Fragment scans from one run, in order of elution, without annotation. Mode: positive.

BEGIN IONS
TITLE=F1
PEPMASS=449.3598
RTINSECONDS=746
187.037 4
225.106 3
319.259 5
447.342 6
449.360 100
END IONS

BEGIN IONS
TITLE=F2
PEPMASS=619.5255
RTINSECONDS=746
121.103 8
293.245 9
323.259 16
324.255 10
339.291 7
353.953 12
415.971 9
457.984 15
475.991 9
477.991 11
539.997 14
558.009 20
617.431 11
617.507 35
619.523 100
END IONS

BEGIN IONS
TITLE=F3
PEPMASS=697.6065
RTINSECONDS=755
101.071 100
102.074 6
121.104 7
135.118 6
147.121 4
161.134 7
203.181 6
292.195 4
320.218 6
322.269 5
323.275 9
324.275 6
341.278 10
414.301 12
415.302 7
416.315 57
417.315 19
694.544 6
END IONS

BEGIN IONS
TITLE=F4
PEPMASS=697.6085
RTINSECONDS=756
101.071 100
102.075 5
151.110 4
201.163 5
341.280 6
414.300 10
415.303 5
416.317 16
417.323 10
694.455 6
694.535 5
695.554 6
END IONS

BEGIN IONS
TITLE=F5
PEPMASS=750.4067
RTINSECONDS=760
397.259 6
471.331 6
693.349 7
709.378 100
710.381 35
711.379 55
712.385 19
748.475 7
END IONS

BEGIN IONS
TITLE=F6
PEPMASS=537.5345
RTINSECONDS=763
124.086 8
263.237 5
281.291 23
281.340 6
282.281 100
283.281 19
284.290 17
299.303 13
300.313 7
310.306 6
444.374 5
537.534 51
END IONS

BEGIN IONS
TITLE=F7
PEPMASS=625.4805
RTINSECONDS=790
101.073 5
135.121 5
209.116 5
261.142 7
331.232 6
605.516 5
622.031 25
623.036 8
623.471 7
625.479 100
END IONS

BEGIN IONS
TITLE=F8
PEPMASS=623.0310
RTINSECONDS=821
269.938 22
290.925 22
291.944 20
309.952 25
310.990 15
331.954 28
353.952 18
391.978 23
393.970 80
413.977 23
415.974 24
455.988 32
475.993 30
477.986 33
540.008 68
541.009 20
558.015 53
623.032 100
END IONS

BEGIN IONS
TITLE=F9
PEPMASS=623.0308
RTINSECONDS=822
125.991 23
148.961 15
186.962 15
269.936 23
289.944 21
290.006 20
331.955 34
351.958 20
391.969 15
393.975 16
413.974 29
415.969 17
416.949 15
475.993 37
477.995 45
540.005 68
558.027 17
623.031 100
END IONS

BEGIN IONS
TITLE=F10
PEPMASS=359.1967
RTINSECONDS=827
149.003 7
149.969 6
159.023 19
173.037 12
175.039 7
187.050 11
191.016 11
201.069 10
207.025 7
219.042 8
221.042 7
229.098 9
297.163 10
299.178 25
300.183 7
301.181 10
357.183 77
359.197 100
END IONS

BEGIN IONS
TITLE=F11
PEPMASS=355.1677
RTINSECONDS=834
145.009 30
159.024 53
159.969 26
162.977 40
166.981 28
173.037 26
176.997 59
187.055 42
191.037 34
201.075 29
205.028 44
227.080 29
254.852 41
259.076 35
295.143 42
297.162 57
299.176 60
355.172 100
END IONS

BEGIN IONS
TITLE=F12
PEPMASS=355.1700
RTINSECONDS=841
158.995 53
163.017 66
173.035 92
175.022 61
187.052 54
191.008 39
203.013 48
205.027 74
241.099 45
285.177 38
297.162 100
355.171 64
END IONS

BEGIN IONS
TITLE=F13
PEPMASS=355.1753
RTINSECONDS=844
153.967 36
159.022 73
173.038 51
191.012 55
205.031 76
227.085 59
232.056 50
233.059 51
245.073 50
297.162 100
355.174 98
END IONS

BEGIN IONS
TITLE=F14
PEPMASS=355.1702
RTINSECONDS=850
145.006 85
167.983 49
187.051 75
205.027 50
241.096 66
297.163 62
299.177 100
304.204 49
355.169 64
END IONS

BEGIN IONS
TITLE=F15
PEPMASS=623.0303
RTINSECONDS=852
168.004 12
204.975 17
269.936 13
289.944 12
290.930 12
329.960 14
331.954 17
351.958 15
393.968 40
413.975 14
415.973 29
455.986 42
457.978 13
475.992 30
477.989 35
540.005 100
558.016 33
623.030 82
END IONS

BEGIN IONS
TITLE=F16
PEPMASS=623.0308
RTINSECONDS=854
248.980 20
289.942 25
291.938 15
311.943 15
331.954 36
351.958 29
353.952 15
354.944 17
393.969 62
413.975 26
415.974 31
455.987 34
475.991 41
477.989 41
540.006 100
541.011 17
558.014 47
623.028 85
END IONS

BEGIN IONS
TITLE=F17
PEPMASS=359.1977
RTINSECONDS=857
145.008 9
147.006 7
159.023 7
163.017 6
173.039 8
187.021 8
187.051 6
189.051 6
191.011 8
201.069 10
269.137 6
297.165 18
299.179 34
300.181 7
301.178 9
327.172 8
357.184 59
359.199 100
END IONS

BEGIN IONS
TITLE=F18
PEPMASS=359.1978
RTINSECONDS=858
145.008 7
147.004 5
173.038 5
175.038 6
187.054 7
201.067 7
205.029 8
207.024 5
215.087 7
233.058 6
243.114 5
297.165 12
299.175 26
300.180 5
301.175 8
325.160 6
357.185 71
359.197 100
END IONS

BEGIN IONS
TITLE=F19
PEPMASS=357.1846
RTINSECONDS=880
137.002 12
149.002 13
163.016 12
173.039 12
187.055 19
201.068 14
203.066 8
205.030 13
215.087 8
229.097 8
233.056 7
247.051 8
297.162 31
299.178 38
300.182 7
325.151 11
355.164 8
357.183 100
END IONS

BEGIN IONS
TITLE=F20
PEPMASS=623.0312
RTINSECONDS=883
274.932 10
287.947 10
289.943 29
331.952 19
349.962 9
351.961 20
353.955 12
373.963 12
393.971 27
413.976 15
415.971 21
455.987 16
475.994 34
477.988 31
478.986 12
540.006 65
558.017 19
623.030 100
END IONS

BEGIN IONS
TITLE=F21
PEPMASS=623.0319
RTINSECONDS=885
229.922 10
289.941 9
291.943 9
329.959 13
331.955 11
333.948 13
351.959 28
391.972 14
393.970 48
413.976 28
415.971 15
455.989 26
475.993 33
477.990 36
540.006 100
541.013 10
558.016 26
623.031 84
END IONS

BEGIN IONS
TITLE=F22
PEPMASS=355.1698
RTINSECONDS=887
145.009 23
159.029 21
190.005 37
191.014 43
213.069 22
241.104 46
246.066 23
297.163 100
355.175 37
END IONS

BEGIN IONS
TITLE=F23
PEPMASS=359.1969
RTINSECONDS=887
149.002 8
159.023 10
173.038 13
175.037 8
176.995 7
187.051 11
191.012 7
201.069 10
205.029 6
215.064 6
215.087 8
297.163 10
298.167 7
299.176 19
300.181 7
301.178 14
357.184 74
359.195 100
END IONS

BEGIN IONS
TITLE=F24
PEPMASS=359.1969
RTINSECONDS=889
145.006 7
149.002 10
159.024 7
171.023 6
173.016 8
173.036 10
187.030 9
191.011 7
205.028 7
217.084 6
229.105 8
233.058 6
243.120 6
261.056 6
297.161 20
299.175 19
357.185 77
359.198 100
END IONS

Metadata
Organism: Homo sapiens
MS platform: maXis
Study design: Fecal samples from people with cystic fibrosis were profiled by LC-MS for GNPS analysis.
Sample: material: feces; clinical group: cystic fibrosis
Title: CF Fecal study
